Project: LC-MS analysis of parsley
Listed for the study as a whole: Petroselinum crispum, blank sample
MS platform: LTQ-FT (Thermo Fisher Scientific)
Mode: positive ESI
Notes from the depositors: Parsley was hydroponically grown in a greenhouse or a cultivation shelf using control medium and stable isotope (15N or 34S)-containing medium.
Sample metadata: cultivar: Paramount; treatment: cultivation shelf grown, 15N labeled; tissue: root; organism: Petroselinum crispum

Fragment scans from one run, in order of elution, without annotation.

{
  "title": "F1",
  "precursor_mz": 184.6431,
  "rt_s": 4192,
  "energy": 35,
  "data": {"123.9303": 9,"129.7912": 18,"138.8567": 6,"139.8378": 8,"141.9682": 6,"142.9220": 19,"143.5714": 6,"147.9664": 35,"155.9383": 10,"157.0502": 8,"166.0647": 100,"168.9520": 44}
}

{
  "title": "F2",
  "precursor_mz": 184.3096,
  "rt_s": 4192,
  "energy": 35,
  "data": {"155.8896": 100}
}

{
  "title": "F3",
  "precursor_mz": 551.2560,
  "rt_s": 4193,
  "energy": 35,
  "data": {"404.3156": 74,"519.3370": 39,"523.5806": 100,"528.4077": 64}
}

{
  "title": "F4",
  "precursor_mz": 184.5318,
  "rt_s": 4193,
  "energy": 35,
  "data": {"119.8385": 26,"142.8947": 76,"166.1030": 100,"167.0014": 19,"169.0399": 25,"170.0169": 26}
}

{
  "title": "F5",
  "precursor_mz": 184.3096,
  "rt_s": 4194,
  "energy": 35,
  "data": {"128.0444": 13,"141.9992": 34,"142.7967": 12,"147.9392": 65,"156.6203": 12,"165.9334": 100}
}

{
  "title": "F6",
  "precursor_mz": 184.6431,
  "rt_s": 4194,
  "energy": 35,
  "data": {"143.1370": 9,"148.0348": 15,"166.0130": 100,"166.8370": 22,"169.1622": 11,"170.0233": 32}
}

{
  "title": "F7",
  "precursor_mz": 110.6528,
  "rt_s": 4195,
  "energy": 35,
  "data": {"89.3952": 100,"90.5710": 4,"98.4260": 22}
}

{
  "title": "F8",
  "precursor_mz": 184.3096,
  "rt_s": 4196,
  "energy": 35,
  "data": {"125.0772": 100,"139.9078": 73,"142.9875": 73}
}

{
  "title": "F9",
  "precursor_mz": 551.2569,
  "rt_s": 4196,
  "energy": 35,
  "data": {"403.3641": 100,"404.2496": 24,"421.1432": 13,"455.4864": 22,"508.8141": 25,"533.2507": 66}
}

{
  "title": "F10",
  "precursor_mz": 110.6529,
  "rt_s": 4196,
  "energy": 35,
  "data": {"89.2988": 100,"90.0128": 28,"98.3149": 31,"99.0004": 4}
}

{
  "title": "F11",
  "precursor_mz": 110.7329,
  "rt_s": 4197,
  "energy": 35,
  "data": {"82.9468": 6,"89.4457": 100,"90.4235": 5,"98.2633": 23,"99.1696": 7}
}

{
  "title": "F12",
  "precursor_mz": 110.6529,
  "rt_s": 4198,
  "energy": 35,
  "data": {"89.5459": 100,"98.4825": 35}
}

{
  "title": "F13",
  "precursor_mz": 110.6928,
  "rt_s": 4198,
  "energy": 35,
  "data": {"89.6023": 100,"98.2094": 15,"98.8382": 6}
}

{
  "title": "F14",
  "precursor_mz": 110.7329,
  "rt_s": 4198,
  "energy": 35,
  "data": {"89.3354": 100,"89.9518": 26,"98.2803": 25}
}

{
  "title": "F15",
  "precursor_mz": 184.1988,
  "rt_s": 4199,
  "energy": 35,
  "data": {"96.1302": 5,"101.7725": 4,"111.8566": 4,"127.1473": 10,"142.9156": 25,"147.9891": 35,"156.0803": 15,"166.0116": 100}
}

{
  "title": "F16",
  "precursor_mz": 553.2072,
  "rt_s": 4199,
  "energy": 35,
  "data": {"405.2848": 100,"422.5153": 3,"423.1566": 9,"477.3085": 8}
}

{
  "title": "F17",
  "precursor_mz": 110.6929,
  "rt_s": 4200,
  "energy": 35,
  "data": {"89.4261": 100,"98.3785": 22}
}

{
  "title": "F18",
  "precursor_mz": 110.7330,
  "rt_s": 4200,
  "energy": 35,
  "data": {"89.4798": 100,"98.2578": 18,"98.8871": 4}
}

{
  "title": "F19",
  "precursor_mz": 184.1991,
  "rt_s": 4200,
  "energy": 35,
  "data": {"139.9453": 100,"174.9659": 74}
}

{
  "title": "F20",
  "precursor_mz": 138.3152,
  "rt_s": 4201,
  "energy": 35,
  "data": {"93.8102": 100,"110.0338": 66,"119.8332": 47,"122.9638": 56}
}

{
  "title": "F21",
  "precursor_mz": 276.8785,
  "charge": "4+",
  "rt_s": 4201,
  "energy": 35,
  "data": {"106.2476": 28,"123.0401": 37,"127.0060": 40,"141.1006": 28,"143.0901": 75,"155.0197": 70,"175.2352": 33,"179.9784": 59,"189.2149": 42,"195.1197": 37,"231.2159": 34,"235.3995": 50,"247.1478": 45,"248.9030": 100}
}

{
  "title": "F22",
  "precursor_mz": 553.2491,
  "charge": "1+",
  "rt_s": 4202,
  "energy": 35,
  "data": {"405.2727": 100,"406.2472": 8,"423.0951": 13,"477.2822": 8}
}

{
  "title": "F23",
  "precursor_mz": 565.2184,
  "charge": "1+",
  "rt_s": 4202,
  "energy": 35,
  "data": {"247.0150": 5,"265.1743": 3,"273.2939": 22,"293.1252": 6,"369.2233": 3,"385.2199": 100,"417.3060": 4,"443.2691": 4,"461.1934": 18,"471.3274": 6,"488.5455": 8,"489.2313": 77,"521.3143": 6,"547.3771": 21}
}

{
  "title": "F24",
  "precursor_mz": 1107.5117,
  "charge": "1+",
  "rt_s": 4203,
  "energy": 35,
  "data": {"435.4680": 36,"777.5831": 50,"993.2944": 50,"1029.7825": 47,"1088.8505": 100}
}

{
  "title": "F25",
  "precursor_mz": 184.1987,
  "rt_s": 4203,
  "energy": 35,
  "data": {"84.8053": 22,"123.8678": 38,"125.1074": 38,"142.8355": 93,"147.9770": 100,"162.8190": 32,"166.0746": 72}
}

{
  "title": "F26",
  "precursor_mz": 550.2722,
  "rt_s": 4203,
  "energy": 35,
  "data": {"340.5976": 45,"403.4795": 100,"421.0751": 20,"522.1617": 16}
}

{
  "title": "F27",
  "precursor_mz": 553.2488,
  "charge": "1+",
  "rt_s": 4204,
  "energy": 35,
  "data": {"405.2413": 100,"406.3087": 8,"423.0811": 14,"477.2642": 7}
}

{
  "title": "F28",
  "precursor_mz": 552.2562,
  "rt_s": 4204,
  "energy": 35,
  "data": {"404.2845": 47,"405.0058": 36,"413.1234": 37,"422.4966": 100,"429.0827": 39,"476.5114": 36,"489.1215": 39,"533.1912": 20}
}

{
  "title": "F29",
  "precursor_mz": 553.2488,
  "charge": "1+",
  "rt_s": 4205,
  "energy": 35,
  "data": {"405.3160": 30,"406.2950": 100,"407.2899": 80,"423.2146": 5,"424.1625": 13,"425.2224": 8,"478.2913": 8,"479.2759": 6}
}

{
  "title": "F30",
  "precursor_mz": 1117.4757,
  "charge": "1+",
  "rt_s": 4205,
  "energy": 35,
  "data": {"540.5557": 92,"657.1823": 94,"744.3000": 100,"877.8702": 83,"1099.2968": 83}
}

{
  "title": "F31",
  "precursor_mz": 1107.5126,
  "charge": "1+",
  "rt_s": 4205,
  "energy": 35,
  "data": {"586.8969": 65,"819.1514": 52,"859.4563": 100,"977.7755": 98}
}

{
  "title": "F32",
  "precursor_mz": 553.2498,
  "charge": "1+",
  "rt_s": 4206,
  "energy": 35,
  "data": {"405.3057": 100,"423.2014": 9,"477.2989": 8}
}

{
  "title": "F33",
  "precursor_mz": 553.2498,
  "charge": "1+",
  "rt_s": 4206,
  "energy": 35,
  "data": {"405.2857": 100,"406.2538": 9,"423.1104": 13,"477.2535": 7}
}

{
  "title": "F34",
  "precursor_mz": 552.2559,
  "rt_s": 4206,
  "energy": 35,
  "data": {"201.2002": 49,"404.4128": 32,"445.2927": 45,"493.4287": 100,"533.3673": 41}
}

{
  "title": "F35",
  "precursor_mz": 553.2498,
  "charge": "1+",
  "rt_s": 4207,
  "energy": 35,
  "data": {"405.2968": 16,"406.2969": 41,"407.2640": 100,"424.1461": 5,"425.1586": 11,"479.2817": 9}
}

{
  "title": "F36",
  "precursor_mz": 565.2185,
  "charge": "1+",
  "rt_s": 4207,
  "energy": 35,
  "data": {"247.2111": 4,"273.2051": 23,"275.1964": 4,"293.0988": 8,"369.2711": 5,"385.2882": 94,"386.2938": 20,"443.2588": 5,"461.2464": 17,"471.3503": 5,"489.2082": 100,"490.2184": 13,"521.3643": 6,"547.2246": 27}
}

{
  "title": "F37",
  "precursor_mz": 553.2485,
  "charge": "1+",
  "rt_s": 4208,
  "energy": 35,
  "data": {"405.2974": 100,"423.1623": 9,"477.3687": 8}
}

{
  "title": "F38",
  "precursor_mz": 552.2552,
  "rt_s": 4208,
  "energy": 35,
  "data": {"403.2764": 78,"404.4210": 100,"517.3438": 36}
}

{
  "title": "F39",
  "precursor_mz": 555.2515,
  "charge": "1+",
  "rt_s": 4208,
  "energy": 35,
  "data": {"405.3328": 23,"406.3015": 66,"407.2598": 100,"424.1667": 8,"425.1032": 12,"478.4218": 5,"479.3664": 9}
}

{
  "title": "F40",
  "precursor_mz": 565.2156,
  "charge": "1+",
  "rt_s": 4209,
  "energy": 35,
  "data": {"273.2099": 23,"275.2199": 4,"293.1608": 8,"369.3615": 5,"385.2762": 96,"386.3165": 21,"417.3068": 5,"443.3097": 5,"461.2582": 17,"471.2838": 5,"489.1945": 100,"490.2112": 13,"521.2612": 7,"547.2868": 26}
}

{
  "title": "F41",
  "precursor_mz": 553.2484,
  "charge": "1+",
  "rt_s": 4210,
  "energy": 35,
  "data": {"405.2944": 100,"423.1205": 11,"477.1998": 10}
}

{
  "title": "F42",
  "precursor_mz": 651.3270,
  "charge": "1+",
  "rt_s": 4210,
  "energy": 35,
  "data": {"223.1750": 10,"271.1064": 10,"277.1705": 5,"317.2064": 6,"329.1608": 10,"341.3194": 13,"373.2338": 66,"399.3300": 8,"417.1517": 17,"503.3054": 7,"519.1951": 7,"521.1594": 100,"575.3587": 8,"633.3502": 4}
}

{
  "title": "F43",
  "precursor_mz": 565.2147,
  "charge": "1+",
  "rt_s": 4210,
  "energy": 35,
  "data": {"247.1691": 5,"273.2328": 23,"275.2206": 5,"293.1974": 8,"385.2847": 94,"386.3159": 24,"417.2576": 5,"461.2177": 16,"462.3408": 4,"489.2172": 100,"490.2272": 19,"521.2909": 6,"547.2819": 26,"548.3740": 6}
}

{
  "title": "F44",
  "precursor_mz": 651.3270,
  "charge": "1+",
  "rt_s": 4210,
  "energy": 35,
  "data": {"223.1570": 7,"271.1822": 4,"277.1725": 4,"317.1671": 6,"329.1674": 9,"341.3498": 10,"373.2137": 49,"374.2325": 11,"399.3450": 6,"417.1857": 15,"503.3046": 7,"521.2244": 100,"522.3436": 20,"575.2965": 6}
}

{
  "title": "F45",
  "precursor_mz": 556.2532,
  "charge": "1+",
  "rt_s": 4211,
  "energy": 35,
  "data": {"405.2664": 13,"406.2585": 32,"407.2985": 100,"408.3566": 79,"424.2230": 4,"425.1836": 14,"426.1912": 8,"479.3100": 8,"480.3151": 8,"537.2413": 4}
}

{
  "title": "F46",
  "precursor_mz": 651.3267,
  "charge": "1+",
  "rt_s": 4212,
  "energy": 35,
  "data": {"223.0606": 10,"271.2292": 7,"277.1010": 6,"317.1539": 8,"329.2188": 11,"341.2215": 15,"373.2206": 75,"399.3167": 10,"417.3863": 14,"503.3237": 8,"519.2039": 5,"520.4236": 15,"521.2617": 100,"575.2831": 12}
}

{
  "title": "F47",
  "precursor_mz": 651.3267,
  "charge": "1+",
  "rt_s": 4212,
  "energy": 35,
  "data": {"223.1081": 6,"271.2488": 4,"317.1176": 5,"329.1740": 8,"341.2119": 9,"373.2311": 49,"374.3903": 4,"399.2976": 6,"417.2043": 16,"503.3581": 6,"521.2155": 100,"522.2286": 7,"575.3597": 8,"633.3572": 3}
}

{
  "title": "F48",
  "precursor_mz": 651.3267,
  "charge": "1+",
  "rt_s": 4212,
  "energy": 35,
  "data": {"222.9816": 9,"341.2816": 10,"342.2247": 11,"373.2230": 25,"374.2170": 56,"375.3086": 53,"418.2878": 16,"419.2936": 14,"521.2552": 23,"522.3019": 100,"523.3829": 82,"576.4714": 8,"577.3171": 9,"635.3361": 9}
}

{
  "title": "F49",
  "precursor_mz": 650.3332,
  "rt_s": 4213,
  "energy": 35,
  "data": {"223.0901": 10,"311.1786": 21,"315.1355": 12,"341.3010": 14,"371.2474": 13,"373.2146": 60,"399.3531": 12,"417.3016": 10,"501.2115": 31,"502.2706": 11,"519.2388": 41,"520.2571": 100,"521.2949": 30,"574.3486": 9}
}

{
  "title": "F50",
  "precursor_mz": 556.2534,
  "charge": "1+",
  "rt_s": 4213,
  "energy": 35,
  "data": {"405.2582": 15,"406.3628": 34,"407.3026": 100,"408.2982": 59,"424.2116": 6,"425.1695": 14,"426.2012": 6,"479.2308": 10,"480.3401": 6,"538.2068": 3}
}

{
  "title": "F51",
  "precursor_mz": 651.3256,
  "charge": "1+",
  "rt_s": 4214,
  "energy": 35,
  "data": {"223.1050": 6,"271.1438": 3,"277.1158": 4,"317.1656": 5,"329.1838": 8,"341.2974": 11,"373.2346": 50,"399.3097": 6,"417.2001": 15,"503.3846": 6,"521.2481": 100,"575.2935": 8,"633.4222": 3}
}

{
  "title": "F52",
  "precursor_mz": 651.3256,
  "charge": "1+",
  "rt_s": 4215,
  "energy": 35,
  "data": {"331.2208": 9,"341.2856": 11,"342.2775": 8,"373.1995": 21,"374.2294": 40,"375.2403": 56,"418.3190": 16,"419.3081": 12,"505.3535": 10,"521.4282": 25,"522.3511": 75,"523.3688": 100,"577.4279": 10,"635.4704": 7}
}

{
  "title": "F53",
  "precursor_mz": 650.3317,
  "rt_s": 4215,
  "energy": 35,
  "data": {"223.0862": 13,"311.2073": 13,"315.0793": 11,"341.3824": 19,"371.3059": 14,"373.2147": 74,"415.3348": 11,"416.2750": 10,"417.3204": 15,"501.2691": 37,"502.2339": 13,"519.2861": 40,"520.2674": 100,"521.3249": 36}
}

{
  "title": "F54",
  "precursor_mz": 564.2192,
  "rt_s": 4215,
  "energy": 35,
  "data": {"247.0399": 3,"272.2442": 6,"273.1776": 16,"292.0657": 5,"384.4100": 37,"385.2769": 100,"460.2895": 10,"461.2488": 7,"487.6696": 7,"488.2891": 54,"489.2349": 29,"536.5245": 4,"545.4249": 24,"546.3326": 29}
}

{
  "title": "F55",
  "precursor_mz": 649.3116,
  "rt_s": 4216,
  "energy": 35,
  "data": {"211.0602": 8,"311.1863": 36,"315.1212": 25,"371.3196": 27,"397.4265": 17,"399.4352": 7,"415.2812": 25,"500.6946": 17,"501.3256": 59,"519.2202": 100,"520.3945": 8,"529.2439": 6,"573.4423": 14,"631.3787": 9}
}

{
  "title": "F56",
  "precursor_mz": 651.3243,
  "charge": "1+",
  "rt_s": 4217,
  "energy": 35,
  "data": {"331.2288": 8,"341.2880": 10,"342.3994": 6,"373.3723": 13,"374.3113": 22,"375.2440": 43,"401.3484": 5,"418.2335": 7,"419.2758": 14,"505.3281": 6,"521.2988": 11,"522.2545": 27,"523.2576": 100,"577.4282": 8}
}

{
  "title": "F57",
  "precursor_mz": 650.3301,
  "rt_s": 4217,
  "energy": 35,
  "data": {"223.1059": 13,"311.2626": 21,"315.1769": 16,"341.3705": 11,"371.3176": 14,"373.1793": 81,"399.3989": 11,"416.2723": 10,"417.2869": 12,"501.2225": 45,"502.3203": 15,"519.2297": 47,"520.2856": 100,"521.3631": 34}
}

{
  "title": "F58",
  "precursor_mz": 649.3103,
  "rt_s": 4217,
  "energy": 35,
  "data": {"211.0913": 15,"310.0853": 6,"311.0837": 47,"315.0717": 36,"371.3013": 33,"373.2597": 9,"397.2343": 25,"399.4368": 6,"415.3068": 26,"500.4290": 8,"501.2702": 67,"519.2482": 100,"573.3615": 17,"631.3881": 7}
}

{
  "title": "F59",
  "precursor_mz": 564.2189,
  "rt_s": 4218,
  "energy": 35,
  "data": {"272.3401": 6,"273.2128": 15,"293.2322": 4,"384.2427": 30,"385.2345": 100,"460.3925": 10,"461.3693": 6,"470.3923": 3,"488.2281": 64,"489.2599": 33,"545.3915": 23,"546.3046": 30}
}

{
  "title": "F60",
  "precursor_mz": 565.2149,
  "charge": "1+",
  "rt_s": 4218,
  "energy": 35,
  "data": {"273.2391": 15,"274.1981": 17,"385.2504": 43,"386.2672": 86,"387.2665": 19,"418.5106": 16,"419.3104": 93,"462.2866": 14,"463.3023": 15,"489.4052": 15,"490.3260": 100,"491.2752": 99,"548.2751": 31,"549.2837": 23}
}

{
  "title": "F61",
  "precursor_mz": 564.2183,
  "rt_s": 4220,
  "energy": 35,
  "data": {"272.1649": 6,"273.2892": 18,"368.0983": 4,"384.4198": 31,"385.2700": 100,"460.3209": 8,"461.2283": 8,"470.3312": 4,"488.1633": 56,"489.1647": 27,"507.5078": 3,"536.3519": 4,"545.4608": 28,"546.4039": 26}
}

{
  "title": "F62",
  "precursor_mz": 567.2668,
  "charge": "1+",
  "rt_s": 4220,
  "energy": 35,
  "data": {"273.1698": 10,"274.2901": 11,"385.2347": 32,"386.2901": 64,"387.2621": 15,"418.4799": 19,"419.3290": 100,"437.2419": 9,"462.2316": 9,"489.4107": 9,"490.2508": 69,"491.2176": 67,"548.2957": 23,"549.2836": 17}
}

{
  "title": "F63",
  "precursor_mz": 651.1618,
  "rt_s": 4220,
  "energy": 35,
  "data": {"223.0939": 10,"271.2104": 5,"277.2040": 5,"317.1808": 8,"329.1774": 11,"341.3183": 15,"373.2338": 82,"399.2564": 10,"417.3416": 17,"503.2942": 7,"520.4565": 26,"521.2985": 100,"575.3315": 9,"633.4757": 4}
}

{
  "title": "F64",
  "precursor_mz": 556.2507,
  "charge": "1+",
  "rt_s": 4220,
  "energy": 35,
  "data": {"405.3163": 11,"406.3119": 21,"407.2669": 100,"408.3716": 26,"424.2744": 4,"425.1520": 15,"479.1946": 8}
}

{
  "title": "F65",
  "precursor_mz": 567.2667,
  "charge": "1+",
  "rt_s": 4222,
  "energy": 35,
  "data": {"273.2513": 9,"274.2151": 7,"385.2756": 21,"386.2824": 44,"387.3091": 13,"418.4990": 13,"419.3546": 100,"437.3146": 9,"463.2819": 6,"477.2695": 8,"490.1537": 47,"491.2717": 41,"548.2752": 13,"549.3243": 11}
}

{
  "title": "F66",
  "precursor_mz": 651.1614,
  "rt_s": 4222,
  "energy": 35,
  "data": {"223.1531": 9,"271.0727": 9,"277.2262": 5,"317.1830": 6,"329.2338": 10,"341.2142": 14,"373.1992": 70,"399.2460": 9,"417.1185": 18,"503.2771": 7,"519.1404": 6,"520.2645": 16,"521.2555": 100,"575.3093": 10}
}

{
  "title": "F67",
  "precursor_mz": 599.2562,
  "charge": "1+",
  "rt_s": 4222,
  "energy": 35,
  "data": {"419.1943": 20,"451.2833": 24,"469.3810": 50,"473.2213": 33,"477.2908": 13,"479.2167": 13,"491.1820": 19,"505.2440": 20,"523.3120": 64,"537.3808": 14,"549.3586": 18,"555.3760": 23,"567.4366": 90,"581.2507": 100}
}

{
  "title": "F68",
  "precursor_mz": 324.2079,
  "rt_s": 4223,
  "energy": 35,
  "data": {"212.0975": 3,"268.1783": 100}
}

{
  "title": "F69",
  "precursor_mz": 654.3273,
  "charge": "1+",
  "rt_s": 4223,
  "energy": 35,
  "data": {"223.1355": 8,"225.0851": 7,"374.2609": 13,"375.2234": 43,"376.3091": 28,"419.1122": 8,"420.1172": 9,"505.3307": 10,"522.2422": 16,"523.2878": 100,"524.2913": 60,"577.3879": 7,"635.5958": 14,"636.5746": 7}
}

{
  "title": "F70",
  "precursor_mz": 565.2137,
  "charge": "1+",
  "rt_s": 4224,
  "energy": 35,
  "data": {"265.2340": 4,"271.1087": 6,"273.1412": 21,"293.2139": 6,"369.2386": 6,"385.2300": 100,"417.2404": 5,"433.2178": 4,"443.1712": 5,"461.1699": 14,"488.5053": 10,"489.2246": 67,"546.5002": 5,"547.3031": 18}
}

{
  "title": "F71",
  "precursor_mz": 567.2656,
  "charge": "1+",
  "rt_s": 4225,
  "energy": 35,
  "data": {"273.1621": 5,"274.2642": 7,"385.2936": 18,"386.2715": 33,"387.3503": 8,"418.4152": 12,"419.3544": 100,"437.2369": 8,"462.1575": 5,"477.3371": 7,"490.2346": 32,"491.2578": 27,"548.3080": 9,"549.3425": 9}
}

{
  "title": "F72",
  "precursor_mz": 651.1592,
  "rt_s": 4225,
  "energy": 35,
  "data": {"223.1266": 11,"271.1319": 16,"277.1918": 5,"317.2512": 8,"329.1115": 13,"341.2679": 15,"373.2313": 77,"399.3110": 10,"417.2473": 17,"503.4097": 9,"519.2094": 10,"520.4038": 26,"521.2390": 100,"575.3443": 11}
}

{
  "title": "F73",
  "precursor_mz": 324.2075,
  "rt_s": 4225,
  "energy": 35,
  "data": {"212.0824": 3,"268.1357": 100}
}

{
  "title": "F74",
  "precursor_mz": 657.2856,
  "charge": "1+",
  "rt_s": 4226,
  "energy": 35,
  "data": {"573.4134": 19,"603.4228": 6,"621.1960": 32,"638.8093": 20,"639.4170": 100}
}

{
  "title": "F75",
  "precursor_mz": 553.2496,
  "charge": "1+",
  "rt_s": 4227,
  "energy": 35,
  "data": {"405.2770": 100,"406.2947": 5,"423.1071": 13,"477.2379": 8}
}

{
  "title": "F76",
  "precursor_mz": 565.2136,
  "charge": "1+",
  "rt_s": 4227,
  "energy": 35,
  "data": {"247.1530": 4,"265.2382": 5,"271.0587": 10,"273.1219": 21,"293.1321": 6,"369.3246": 4,"385.1960": 100,"417.2770": 5,"433.1732": 4,"443.2932": 4,"461.1818": 13,"489.1316": 75,"546.4769": 5,"547.2986": 18}
}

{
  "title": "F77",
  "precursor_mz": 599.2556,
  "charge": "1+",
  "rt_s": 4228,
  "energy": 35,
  "data": {"451.3573": 3,"469.3334": 9,"491.1836": 7,"505.3830": 4,"523.3139": 12,"555.3781": 4,"567.4261": 100,"580.6913": 7,"581.4930": 12}
}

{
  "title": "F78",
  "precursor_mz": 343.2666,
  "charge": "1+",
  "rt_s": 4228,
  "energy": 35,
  "data": {"307.3073": 4,"325.2371": 100}
}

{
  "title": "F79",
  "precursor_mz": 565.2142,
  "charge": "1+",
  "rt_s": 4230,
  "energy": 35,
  "data": {"247.1310": 4,"265.1094": 4,"271.0951": 19,"273.1826": 19,"293.1871": 5,"369.2306": 4,"385.2281": 100,"417.3440": 5,"433.1272": 9,"443.3737": 4,"461.2264": 12,"488.4662": 10,"489.2044": 58,"547.2568": 16}
}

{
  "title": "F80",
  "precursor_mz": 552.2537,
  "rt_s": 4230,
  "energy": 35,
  "data": {"404.2719": 100,"405.2963": 40,"422.2051": 9,"423.2496": 4,"476.2783": 7,"477.2925": 4,"534.2565": 4}
}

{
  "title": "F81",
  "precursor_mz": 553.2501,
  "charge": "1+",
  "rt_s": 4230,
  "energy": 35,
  "data": {"405.2629": 25,"406.2747": 100,"407.3408": 37,"423.2446": 4,"424.1890": 15,"425.2581": 4,"478.3078": 8,"536.2881": 4}
}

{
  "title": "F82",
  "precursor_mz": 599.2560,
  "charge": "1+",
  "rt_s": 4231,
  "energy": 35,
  "data": {"469.2637": 3,"491.3574": 6,"523.3906": 5,"567.3051": 100,"581.2946": 9}
}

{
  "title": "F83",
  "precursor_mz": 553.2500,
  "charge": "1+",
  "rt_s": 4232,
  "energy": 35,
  "data": {"405.3054": 100,"423.1578": 11,"477.2274": 10,"535.3187": 3}
}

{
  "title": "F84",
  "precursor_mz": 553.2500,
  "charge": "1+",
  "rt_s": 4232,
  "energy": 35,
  "data": {"405.2675": 100,"406.2986": 6,"423.1186": 13,"477.2598": 9,"535.2806": 3}
}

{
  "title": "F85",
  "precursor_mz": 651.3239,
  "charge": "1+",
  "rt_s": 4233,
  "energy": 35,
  "data": {"223.1029": 10,"271.1315": 79,"277.1128": 6,"317.1982": 8,"329.1617": 11,"341.2017": 13,"373.2214": 77,"399.3267": 10,"417.2717": 16,"503.4677": 10,"519.1175": 49,"520.2033": 12,"521.2587": 100,"575.4355": 10}
}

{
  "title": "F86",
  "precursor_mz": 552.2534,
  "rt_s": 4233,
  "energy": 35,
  "data": {"404.2689": 100,"405.3201": 46,"422.0791": 10,"423.1498": 5,"476.2551": 9,"477.3141": 4,"534.3611": 5}
}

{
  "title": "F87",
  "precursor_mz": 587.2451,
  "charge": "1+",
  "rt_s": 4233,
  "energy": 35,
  "data": {"283.2487": 10,"305.2007": 20,"345.3497": 11,"369.3261": 9,"377.2941": 8,"405.2516": 100,"406.2386": 19,"514.4001": 11,"525.3843": 11,"543.4733": 12,"559.5768": 15,"569.3664": 38,"571.3497": 10,"572.3511": 9}
}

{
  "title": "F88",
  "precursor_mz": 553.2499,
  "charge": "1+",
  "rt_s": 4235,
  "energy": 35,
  "data": {"405.3081": 100,"423.1603": 10,"477.1577": 13,"535.3563": 5}
}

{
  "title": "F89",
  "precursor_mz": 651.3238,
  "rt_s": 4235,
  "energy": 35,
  "data": {"223.1473": 9,"271.1857": 100,"329.2357": 7,"341.3745": 11,"373.2399": 53,"399.3620": 6,"417.2211": 11,"475.1022": 5,"503.4059": 6,"519.1121": 61,"521.2022": 76,"565.2491": 6,"575.3073": 7,"633.2368": 4}
}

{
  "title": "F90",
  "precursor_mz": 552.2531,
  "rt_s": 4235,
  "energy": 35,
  "data": {"404.2236": 100,"405.3344": 43,"422.0795": 9,"423.1310": 4,"476.2894": 12,"477.3911": 7,"534.2820": 11}
}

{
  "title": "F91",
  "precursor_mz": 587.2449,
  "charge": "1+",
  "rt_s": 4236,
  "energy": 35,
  "data": {"283.3096": 9,"305.1208": 20,"369.3200": 8,"377.2034": 6,"405.2839": 100,"406.3151": 15,"514.3621": 12,"515.4504": 7,"525.3589": 10,"543.5115": 8,"559.3677": 15,"569.3825": 34,"571.3387": 12,"572.4330": 13}
}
